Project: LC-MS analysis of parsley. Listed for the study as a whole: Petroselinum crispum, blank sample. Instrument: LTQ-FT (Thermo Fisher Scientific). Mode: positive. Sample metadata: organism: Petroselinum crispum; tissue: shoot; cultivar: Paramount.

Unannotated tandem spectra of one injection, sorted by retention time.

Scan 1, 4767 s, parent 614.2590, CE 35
      m/z    I(rel)
 595.5162       100
 596.4008        58
 553.3770        35
 435.0923        19
 581.2938        18
 577.5368        18
 579.5663        18
 539.1393        17
 584.9568        14
 537.2108        13

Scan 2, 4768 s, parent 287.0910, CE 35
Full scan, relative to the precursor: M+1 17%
      m/z    I(rel)
 203.0534       100
 202.1030         6
 201.0233         4

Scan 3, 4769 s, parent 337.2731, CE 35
      m/z    I(rel)
 319.3021       100
 135.1059        35
 121.1114        32
 149.0854        27
 163.1703        27
 107.0719        25
 263.2832        24
 119.0477        23
 133.1171        23
 161.1502        21

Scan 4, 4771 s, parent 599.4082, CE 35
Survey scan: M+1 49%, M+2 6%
      m/z    I(rel)
 221.1375       100
 507.4437        84
 581.5264        50
 391.3279        33
 427.2750        18
 563.5148        17
 580.7103        17
 203.1931        13
 299.3027        13
 525.4586        10

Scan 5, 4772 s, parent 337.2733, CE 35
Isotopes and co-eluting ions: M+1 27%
      m/z    I(rel)
 319.2662       100
 120.9986        33
 135.0508        28
 149.0111        27
 163.1306        26
 147.0786        26
 145.0635        26
 175.0812        24
 177.2025        23
 161.1257        21

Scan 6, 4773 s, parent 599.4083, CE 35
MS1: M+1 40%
      m/z    I(rel)
 507.5075       100
 221.1760        99
 581.5408        84
 391.3253        36
 563.6297        20
 427.2709        16
 580.4557        16
 203.0514        14
 299.2155        14
 247.1999        13

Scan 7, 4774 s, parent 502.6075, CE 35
      m/z    I(rel)
 484.4184       100
 459.1236        83
 441.3415        61
 352.3466        35
 485.4240        26
 474.2217        23
 446.4197        21
 460.1404        19
 493.8300        19
 455.8878        19

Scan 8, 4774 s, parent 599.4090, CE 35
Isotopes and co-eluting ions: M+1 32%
      m/z    I(rel)
 221.1080       100
 507.4857        66
 581.5467        61
 391.2660        31
 203.1933        23
 427.4308        16
 563.5940        15
 299.3103        14
 441.3116        13
 580.6838        13

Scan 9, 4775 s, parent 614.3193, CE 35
      m/z    I(rel)
 595.6118       100
 596.5364        78
 553.1819        76
 581.5154        29
 508.9771        26
 525.4599        25
 605.0510        21
 427.8762        20
 478.7180        19
 481.6507        19

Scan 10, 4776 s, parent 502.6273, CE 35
      m/z    I(rel)
 459.3815       100
 441.3540        63
 484.1675        33
 359.8339        28
 440.2191        27
 458.2757        24
 485.1319        24
 487.5525        21
 443.4128        20
 466.7579        20

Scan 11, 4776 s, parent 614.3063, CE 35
      m/z    I(rel)
 595.3798       100
 596.4403        95
 553.3576        50
 423.4523        30
 456.3814        28
 554.3143        27
 582.3517        26
 395.3505        20
 567.4788        19
 411.2130        18

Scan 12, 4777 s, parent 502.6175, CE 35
      m/z    I(rel)
 484.3871       100
 459.3952        73
 441.3237        37
 350.9576        19
 493.2462        18
 458.4379        18
 428.1782        15
 485.5021        12
 493.9121        12
 330.3057        10

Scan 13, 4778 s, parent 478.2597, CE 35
      m/z    I(rel)
 460.2557       100
 337.3295        72
 417.2991         4
 263.2800         3

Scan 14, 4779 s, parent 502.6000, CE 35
      m/z    I(rel)
 459.1580       100
 441.3066        66
 484.5524        59
 350.9921        45
 485.4624        41
 493.2076        37
 446.2513        26
 474.3072        25
 483.8015        23
 488.9663        21

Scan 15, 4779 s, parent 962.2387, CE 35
      m/z    I(rel)
 943.5046       100
 917.5651        97
 906.3345        87
 944.4514        46
 866.9643        45
 814.5349        38
 659.8347        33
 711.0936        31
 619.4719        31
 907.6755        29

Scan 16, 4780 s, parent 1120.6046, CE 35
      m/z    I(rel)
1102.3788       100
 977.7260        33
 873.8221        31
 986.5144        28
 801.0807        27
1059.3506        26
 834.4769        23
 990.2170        23
 586.5348        15
 684.9576        12

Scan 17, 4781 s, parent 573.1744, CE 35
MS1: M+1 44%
      m/z    I(rel)
 287.0983       100
 202.9806        35
 527.2430         5
 489.1996         5
 269.1442         4
 201.9920         3
 555.5397         3
 554.4869         3
 215.0201         2

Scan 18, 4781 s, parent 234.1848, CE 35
      m/z    I(rel)
 122.0184       100
 104.9629        40

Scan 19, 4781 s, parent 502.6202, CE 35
      m/z    I(rel)
 484.4009       100
 459.3478        99
 485.2571        61
 441.3162        50
 350.3507        25
 472.2449        25
 394.1299        22
 466.4670        22
 378.3347        21
 493.7496        18

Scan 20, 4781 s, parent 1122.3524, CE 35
      m/z    I(rel)
 990.1041       100
 878.1316        51
 991.0983        41
 890.1356        33
 777.9918        14
1104.2390        14
 767.0132         7
1060.5972         5
 879.1322         5
 770.5046         5

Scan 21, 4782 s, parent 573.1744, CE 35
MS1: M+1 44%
      m/z    I(rel)
 287.1048       100
 203.0150        34
 288.1404        19
 527.2712         4
 269.2104         4
 204.0327         4
 489.2617         3
 555.5082         3
 215.1375         2

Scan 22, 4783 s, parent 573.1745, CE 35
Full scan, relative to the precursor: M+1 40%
      m/z    I(rel)
 287.0965       100
 202.9930        36
 527.2302         5
 489.1696         5
 269.1002         3
 201.9450         2

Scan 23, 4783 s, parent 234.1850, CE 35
      m/z    I(rel)
 122.0156       100
 105.0618        37

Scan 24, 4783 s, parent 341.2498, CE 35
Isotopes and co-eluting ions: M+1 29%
      m/z    I(rel)
 323.2665       100
 247.3020         6
 149.0596         3
 121.0949         3
 135.0652         3
 161.0704         3
 305.3409         3
 109.0719         2

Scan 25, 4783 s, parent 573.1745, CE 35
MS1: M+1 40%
      m/z    I(rel)
 287.1162       100
 203.0467        36
 288.1902        19
 202.1594         5
 204.1279         4
 489.1516         4
 269.1669         3
 527.3287         3
 555.2679         2

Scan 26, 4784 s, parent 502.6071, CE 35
      m/z    I(rel)
 484.2167       100
 485.2072        85
 459.2224        74
 441.4299        49
 440.4542        45
 352.2611        39
 471.3398        32
 493.2388        29
 428.1865        27
 472.2462        26

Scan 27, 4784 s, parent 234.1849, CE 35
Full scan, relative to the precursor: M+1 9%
      m/z    I(rel)
 122.0212       100
 104.9742        36

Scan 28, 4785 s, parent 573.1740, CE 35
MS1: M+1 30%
      m/z    I(rel)
 287.1249       100
 203.0151        36
 269.1227         4
 489.2415         4
 527.3726         3
 555.4290         3
 201.9833         2
 215.0910         2

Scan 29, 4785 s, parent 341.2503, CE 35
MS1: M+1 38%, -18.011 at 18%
      m/z    I(rel)
 323.2842       100
 247.2761         5
 135.0028         4
 121.0309         3
 149.0815         3
 147.0323         3
 109.0827         3
 161.0702         2
 305.2874         2
 245.2292         2

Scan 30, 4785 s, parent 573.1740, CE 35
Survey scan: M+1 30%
      m/z    I(rel)
 287.1100       100
 202.9721        37
 288.2180        19
 489.2205         5
 202.1661         5
 204.0923         5
 269.1833         3
 527.2807         3
 556.4373         3
 215.0370         2

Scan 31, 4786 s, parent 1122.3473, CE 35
      m/z    I(rel)
 990.0525       100
 890.1012        37
 878.1008        34
 991.1639        23
 778.0200        20
 891.4757        17
 790.1406        16
1091.3137        14
 879.0842        12
1075.1831        10

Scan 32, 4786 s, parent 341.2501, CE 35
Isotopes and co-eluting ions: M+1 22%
      m/z    I(rel)
 323.2069       100
 247.3053         5
 135.0791         4
 305.3708         4
 121.1131         3
 149.1216         3
 217.2531         2

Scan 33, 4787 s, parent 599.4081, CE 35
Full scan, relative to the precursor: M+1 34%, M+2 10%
      m/z    I(rel)
 221.0660       100
 581.4615        63
 507.4442        54
 582.5711        33
 391.2834        32
 508.5452        19
 427.3680        14
 392.3329        14
 222.1138        14
 419.3470        14

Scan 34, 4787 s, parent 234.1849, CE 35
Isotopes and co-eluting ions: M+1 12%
      m/z    I(rel)
 122.9923       100
 122.0059        91
 106.0559        35
 104.9869        34
 178.9876         8
 217.0930         2

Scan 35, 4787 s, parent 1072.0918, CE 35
      m/z    I(rel)
 908.5751       100
 852.1434        42
1053.4083        31
 769.4691        30
 937.6482        27
 539.4634        24
 637.5332        21
1040.6957        20
 716.4217        18
 321.3701        18

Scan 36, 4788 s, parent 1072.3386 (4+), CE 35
      m/z    I(rel)
 777.4541       100
1292.6650        98
 908.7310        89
 562.6132        74
1029.9879        70
 876.6984        62
 508.4491        62
1259.3032        60
 826.0529        60
 779.4271        58

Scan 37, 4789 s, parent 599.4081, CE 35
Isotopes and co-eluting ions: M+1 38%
      m/z    I(rel)
 221.0840       100
 581.4663        61
 507.3598        57
 391.2445        32
 582.4736        27
 419.4520        19
 508.5139        18
 299.2191        15
 427.3495        13
 392.3233        12

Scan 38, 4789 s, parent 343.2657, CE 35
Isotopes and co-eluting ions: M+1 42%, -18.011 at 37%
      m/z    I(rel)
 325.2994       100
 283.3005         9
 307.2885         3

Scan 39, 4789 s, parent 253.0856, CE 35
      m/z    I(rel)
 224.1387       100
 151.0594        91
 235.2248        49
 225.1624        47
 238.1322        26
 197.1515        21
 217.1599        12
 152.0594         9
 210.8588         8
 212.1282         7

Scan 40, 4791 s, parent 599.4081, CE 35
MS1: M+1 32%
      m/z    I(rel)
 221.1135       100
 581.4531        68
 507.3524        67
 391.2778        39
 582.4767        21
 427.3361        20
 508.3860        20
 419.3229        18
 203.0803        13
 222.1538        13

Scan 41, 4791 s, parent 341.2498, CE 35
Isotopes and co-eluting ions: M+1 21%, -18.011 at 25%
      m/z    I(rel)
 325.3083       100
 283.2784         6
 307.2494         3

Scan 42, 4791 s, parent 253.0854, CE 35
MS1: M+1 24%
      m/z    I(rel)
 224.0557       100
 151.0455        80
 225.1397        37
 235.1837        29
 197.1446        15
 238.1376        13
 129.0460        11
 210.9963         7
 207.0863         6
 178.9663         6

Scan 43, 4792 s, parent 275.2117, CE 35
      m/z    I(rel)
 257.1481       100
 229.0994        21
 239.1354        19
 246.9696        15
 217.1392        12
 234.1836        12
 163.0467        12
 265.9432        10
 145.0938         9
 159.0736         8

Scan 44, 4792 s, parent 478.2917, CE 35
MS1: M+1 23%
      m/z    I(rel)
 460.2157       100
 337.3135        81
 417.0603         6
 263.2105         6

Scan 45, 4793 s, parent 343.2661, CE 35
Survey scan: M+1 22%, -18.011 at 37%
      m/z    I(rel)
 325.2944       100
 283.2153         6
 307.3182         3

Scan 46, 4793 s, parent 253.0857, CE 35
      m/z    I(rel)
 151.0081       100
 225.1478        53
 224.0710        53
 235.1037        36
 197.0479        21
 238.0829        16
 128.9975        12
 217.1516        10
 174.9889        10
 211.2636        10

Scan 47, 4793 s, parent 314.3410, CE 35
      m/z    I(rel)
 296.3172       100
 286.2346         4

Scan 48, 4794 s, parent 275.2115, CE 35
      m/z    I(rel)
 257.1600       100
 247.1043        23
 229.1118        17
 266.2300        13
 133.1281        12
 239.2416        12
 215.1132        10
 234.0176        10
 173.1620         9
 163.0784         9

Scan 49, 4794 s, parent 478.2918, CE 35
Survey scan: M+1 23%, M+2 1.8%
      m/z    I(rel)
 460.2349       100
 337.3131        73
 263.2321         5
 417.1197         4

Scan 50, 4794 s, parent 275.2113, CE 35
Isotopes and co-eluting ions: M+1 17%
      m/z    I(rel)
 257.2115       100
 159.0957        24
 266.0685        19
 173.0431        17
 149.0656        17
 239.1859        15
 229.1470        15
 217.1606        14
 133.1431        12
 214.9452        11

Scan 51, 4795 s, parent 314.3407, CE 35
      m/z    I(rel)
 296.3567       100
 286.3533         5

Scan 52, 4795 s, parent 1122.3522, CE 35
      m/z    I(rel)
 990.2401       100
 890.1243        45
 878.2507        36
 778.1237        18
 879.1467        12
 991.2485        10
 850.3835         8
 758.2321         8
 766.4827         7
 778.7499         7

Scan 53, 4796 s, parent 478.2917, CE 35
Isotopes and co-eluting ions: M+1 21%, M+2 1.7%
      m/z    I(rel)
 460.2537       100
 337.3097        69
 417.1769         5
 263.2671         5

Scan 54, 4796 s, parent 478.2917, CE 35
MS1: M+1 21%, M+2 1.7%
      m/z    I(rel)
 461.2321       100
 460.2822        91
 338.3318        73
 337.3217        73
 418.1750         5
 417.1966         4
 419.3084         2

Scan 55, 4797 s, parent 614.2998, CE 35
      m/z    I(rel)
 595.4698       100
 596.4758        81
 577.5114        24
 540.2173        20
 597.4876        19
 573.1266        17
 287.3245        16
 447.3470        16
 547.4054        16
 567.5549        16

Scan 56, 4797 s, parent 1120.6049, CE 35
      m/z    I(rel)
 636.5836       100
1103.4417        53
 822.7933        44
1083.4301        42
 674.5257        41
 890.4154        35
 990.4484        34
 448.9966        33
1102.8290        26
 552.3580        25

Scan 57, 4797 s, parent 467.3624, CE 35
      m/z    I(rel)
 234.2121       100
 449.3247        11
 458.1629         5
 407.3299         3
 448.7133         2
 371.7235         2

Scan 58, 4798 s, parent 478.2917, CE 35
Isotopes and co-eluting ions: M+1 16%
      m/z    I(rel)
 461.2615       100
 338.3381        79
 460.2925        77
 337.3176        61
 417.3380         7
 263.3091         3
 418.2444         3
 264.2296         3
 419.3165         2
 154.9829         2

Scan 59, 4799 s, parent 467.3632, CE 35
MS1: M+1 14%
      m/z    I(rel)
 234.2017       100
 449.2942         8
 409.4031         3
 339.4225         2
 407.3508         2

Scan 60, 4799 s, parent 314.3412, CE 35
      m/z    I(rel)
 296.3185       100
 286.3026         4

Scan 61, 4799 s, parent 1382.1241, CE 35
      m/z    I(rel)
 730.7111       100
1311.2729        63
1363.7937        55
 555.3372        42
 778.5520        38
1217.5309        36
1233.6646        25
1267.6461        19

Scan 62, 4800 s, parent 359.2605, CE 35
      m/z    I(rel)
 341.2853       100
 323.3321         9
 315.1937         5
 331.3756         5
 202.1405         5
 312.6837         4
 106.0019         3
 330.7108         3
 299.1959         2
 343.0600         2

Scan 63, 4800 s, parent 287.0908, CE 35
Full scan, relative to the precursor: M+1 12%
      m/z    I(rel)
 202.9582       100
 201.0150         4

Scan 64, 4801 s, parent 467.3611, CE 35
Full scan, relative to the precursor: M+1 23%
      m/z    I(rel)
 234.2146       100
 449.3224        10
 431.1233         3
 458.4443         2

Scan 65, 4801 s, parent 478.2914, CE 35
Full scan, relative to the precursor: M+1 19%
      m/z    I(rel)
 461.3130       100
 338.3659        75
 460.3834        73
 337.3394        39
 263.1967         7
 418.2482         4
 417.2764         4
 383.6615         3
 435.3257         3
 419.3670         3

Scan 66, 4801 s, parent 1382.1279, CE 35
      m/z    I(rel)
 531.4439       100
1233.9669        62
1124.7317        53
 513.3340        46
 697.3741        44
 986.2242        17

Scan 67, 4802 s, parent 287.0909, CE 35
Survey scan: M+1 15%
      m/z    I(rel)
 203.0274       100
 202.0217         6
 201.0244         4

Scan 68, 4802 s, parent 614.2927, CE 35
      m/z    I(rel)
 595.4216       100
 596.4448        26
 506.4919        21
 539.4363        17
 597.4770        14
 571.6235        14
 481.2715        12
 567.3627        12
 555.3297        12
 598.6219        11

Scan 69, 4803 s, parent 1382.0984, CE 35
      m/z    I(rel)
1121.9968       100
1363.4031        39
1126.8395        14
1001.4973        12

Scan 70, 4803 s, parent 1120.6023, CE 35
      m/z    I(rel)
1102.9636       100
 720.4111        49
 645.7735        32
1011.3622        32
 848.9573        29
 990.1445        28
1084.0839        25
 680.1469        24
 980.9307        24
1062.9154        19

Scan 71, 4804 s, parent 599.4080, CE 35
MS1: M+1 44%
      m/z    I(rel)
 221.0623       100
 582.4802        98
 222.1054        73
 508.3916        68
 392.2943        50
 583.3943        27
 428.4971        24
 391.4073        23
 564.6129        20
 509.4396        20

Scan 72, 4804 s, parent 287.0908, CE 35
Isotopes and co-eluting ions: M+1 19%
      m/z    I(rel)
 202.9311       100
 201.0113         4
 215.0190         2

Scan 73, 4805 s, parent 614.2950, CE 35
      m/z    I(rel)
 595.4637       100
 596.4639        50
 568.3622        30
 580.9017        27
 465.2690        27
 333.2458        25
 583.5632        25
 575.2832        23
 500.8408        23
 504.6960        20

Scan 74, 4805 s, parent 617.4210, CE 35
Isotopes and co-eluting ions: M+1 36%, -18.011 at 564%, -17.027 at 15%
      m/z    I(rel)
 599.4177       100
 425.2716        72
 598.6663        54
 525.5280        31
 524.4360        20
 397.4384        18
 389.4296        17
 311.3122        17
 407.2312        17
 379.3604        16

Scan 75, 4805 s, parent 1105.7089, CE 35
      m/z    I(rel)
1072.7410       100
 856.2651        99
 827.5759        66
1033.1265        63
 696.1649        58
 948.1089        52
 681.8805        49
 917.2311        46
 661.6621        45
 976.7944        45

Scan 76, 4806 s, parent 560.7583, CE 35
      m/z    I(rel)
 542.4274       100
 543.3948        38
 524.5320        33
 529.1210        25
 398.4328        15
 515.1602        14
 325.1917        10
 356.9566        10
 498.2060        10
 445.3688         9

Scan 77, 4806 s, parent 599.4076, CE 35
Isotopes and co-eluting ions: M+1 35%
      m/z    I(rel)
 221.1819       100
 581.5800        62
 507.4805        48
 391.3303        45
 427.4753        19
 419.4499        17
 299.2463        16
 563.4390        15
 203.1698        13
 365.2828        10

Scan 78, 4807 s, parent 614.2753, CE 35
      m/z    I(rel)
 595.4769       100
 596.4100        69
 555.2593        38
 436.1541        34
 301.3033        33
 498.7184        28
 425.4464        26
 556.5076        25
 442.1808        24
 577.3140        22

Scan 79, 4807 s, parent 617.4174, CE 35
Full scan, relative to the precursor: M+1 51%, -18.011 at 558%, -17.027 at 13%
      m/z    I(rel)
 599.4522       100
 598.5601        67
 425.2725        43
 397.2380        33
 581.5575        31
 525.4943        22
 524.3665        20
 366.3857        16
 221.2205        14
 542.4996        11

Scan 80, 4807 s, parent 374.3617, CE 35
      m/z    I(rel)
 326.3868       100
 356.4142        50
 121.9650         5
 118.0336         2

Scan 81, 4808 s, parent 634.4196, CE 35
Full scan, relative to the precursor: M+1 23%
      m/z    I(rel)
 616.4850       100
 615.4396        46
 381.4359        29
 500.9142        29
 597.5219        28
 604.8463        28
 589.5202        24
 565.4085        23
 484.4759        21
 491.4571        20

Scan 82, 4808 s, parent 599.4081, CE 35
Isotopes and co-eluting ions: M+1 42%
      m/z    I(rel)
 221.0900       100
 507.4151        57
 581.5805        56
 391.2918        36
 427.3712        23
 419.4199        19
 299.2991        17
 563.4868        15
 580.9441        12
 247.1959        10

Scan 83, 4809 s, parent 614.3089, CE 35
      m/z    I(rel)
 596.3921       100
 595.4391        87
 597.4261        39
 568.7767        31
 553.2693        30
 448.0070        25
 365.1271        25
 529.4524        24
 584.8582        24
 357.4026        23

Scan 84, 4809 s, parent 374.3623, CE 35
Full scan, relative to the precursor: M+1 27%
      m/z    I(rel)
 326.3780       100
 356.4401        50
 121.9706         5
 338.3660         5

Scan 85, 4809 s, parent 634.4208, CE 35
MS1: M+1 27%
      m/z    I(rel)
 615.5714       100
 616.5163        77
 598.4286        49
 572.4931        22
 529.5858        20
 197.0152        19
 383.3720        19
 391.1401        19
 360.9440        18
 587.6444        15

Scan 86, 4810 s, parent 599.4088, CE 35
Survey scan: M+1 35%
      m/z    I(rel)
 221.0635       100
 507.4033        86
 581.6580        67
 391.2948        44
 580.9977        20
 427.4214        19
 419.3449        19
 563.4800        16
 299.2539        13
 247.1834        12

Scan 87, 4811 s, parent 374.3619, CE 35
      m/z    I(rel)
 356.4236       100
 338.3633        11
 122.0285         9
 312.2970         8
 117.9129         4

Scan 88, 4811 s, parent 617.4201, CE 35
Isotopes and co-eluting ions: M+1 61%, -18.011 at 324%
      m/z    I(rel)
 599.3725       100
 425.2505       100
 598.5500        53
 580.5797        25
 354.3987        20
 498.1918        19
 339.2252        18
 542.1062        12
 346.2098        12
 524.4229        12

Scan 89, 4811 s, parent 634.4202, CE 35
      m/z    I(rel)
 616.4245       100
 615.4749        79
 592.7609        34
 589.6644        27
 597.4378        26
 391.4647        24
 587.7162        24
 598.4468        24
 561.5215        22
 538.3076        22

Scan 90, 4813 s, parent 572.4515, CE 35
      m/z    I(rel)
 283.3426       100
 287.1314        78
 215.1928        49
 203.0126        26
 554.4687         6
 489.1700         4
 269.2498         2

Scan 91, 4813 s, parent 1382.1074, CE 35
      m/z    I(rel)
1337.4292       100
1248.0203        60
1181.8713        59
1105.6846        55
1302.0239        26
1349.9546        19
1205.1816         7

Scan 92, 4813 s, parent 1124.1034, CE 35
      m/z    I(rel)
1087.4537       100
1105.4028        94
 577.1998        86
 780.2153        69
1077.9031        63
 779.2799        54
 590.3799        48
 963.3768        46
 933.5206        38
 763.6745        38

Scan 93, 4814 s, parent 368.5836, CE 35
      m/z    I(rel)
 324.3837       100
 350.2983        29
 351.2685        24
 327.1734        14
 359.1435        12
 339.7149         4
 359.9694         4
 341.3297         4
 281.0742         3
 332.7996         3

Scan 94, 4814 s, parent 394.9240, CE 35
      m/z    I(rel)
 377.2458       100
 376.2993        34
 147.0396        18
 335.2044        11
 348.2939        11
 385.4446        10
 337.1591         6
 307.2619         5
 358.1306         5
 379.4387         5

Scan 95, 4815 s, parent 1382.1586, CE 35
      m/z    I(rel)
1181.7227       100
 808.6529        33

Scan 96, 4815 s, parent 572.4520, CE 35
      m/z    I(rel)
 283.3463       100
 287.1562        58
 215.0854        46
 203.1109        19
 554.4609         7
 202.0766         3
 555.3491         3
 358.3458         2

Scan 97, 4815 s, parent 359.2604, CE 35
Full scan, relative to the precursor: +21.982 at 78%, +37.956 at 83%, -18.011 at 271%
      m/z    I(rel)
 341.3080       100
 265.2444         7
 251.2341         7
 323.2802         6
 202.1659         5
 314.3820         4
 106.0318         3
 315.3217         3
 342.1622         3
 322.1585         2

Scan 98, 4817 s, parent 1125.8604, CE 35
      m/z    I(rel)
 881.8545       100
1029.9272        58
 925.3773        55
1107.7722        52
1060.9106        44
1109.8892        43
1089.9415        38
 844.4980        37
1066.0593        36
 974.1932        33

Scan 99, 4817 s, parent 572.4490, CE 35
      m/z    I(rel)
 283.3456       100
 287.1219        55
 215.1456        50
 203.0442        23
 554.5228         7
 201.9799         4
 553.5368         4
 555.4863         2

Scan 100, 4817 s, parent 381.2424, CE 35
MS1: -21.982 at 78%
      m/z    I(rel)
 363.2452       100
 171.0035        15
 321.3517         4
 335.0158         3
 172.9760         3
 323.2255         2
 306.9349         2
 277.2371         2
